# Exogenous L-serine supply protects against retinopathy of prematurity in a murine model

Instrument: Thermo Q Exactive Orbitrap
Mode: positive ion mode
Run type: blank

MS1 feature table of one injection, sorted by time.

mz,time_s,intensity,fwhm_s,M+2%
278.0919,630,6.7e3,79,-
391.2832,630,6.3e3,29,-
78.9847,630,6.3e3,43,-
167.0366,630,5.9e3,15,-
170.1535,631,5.8e3,32,-
294.8762,631,5.7e3,28,-
129.0545,631,5.6e3,43,-
299.2573,633,6.2e3,94,-
111.0806,633,5.7e3,40,-
265.0027,633,5.5e3,37,-
304.1231,634,6.8e3,10,-
208.1174,634,5.9e3,41,-
279.1007,634,5.9e3,14,-
122.1061,636,8.4e3,5,-
187.1436,636,6.6e3,40,-
306.0800,636,6.0e3,14,-
156.9614,637,7.2e3,220,-
160.9010,637,6.3e3,122,-
122.0080,637,6.0e3,43,-
144.9499,638,3.9e4,21,-
146.9474,638,1.7e4,19,-
122.0568,638,1.0e4,24,-
168.0289,638,5.5e3,24,-
221.8251,638,5.5e3,26,-
74.0854,640,8.1e3,29,-
148.0965,641,2.7e4,12,-
204.0137,641,6.6e3,72,-
184.1076,641,5.7e3,66,-
308.0903,642,8.4e3,8,-
399.3460,644,5.9e3,28,-
291.0675,647,1.3e4,7,-
296.0448,647,5.6e3,77,-
145.0133,649,3.6e4,18,-
229.0676,649,2.5e4,17,-
75.0761,649,2.0e4,12,-
171.0648,649,5.9e3,17,-
123.0802,649,5.8e3,12,-
201.0864,649,5.7e3,10,-
311.2613,649,5.6e3,22,-
198.1231,651,3.1e4,225,-
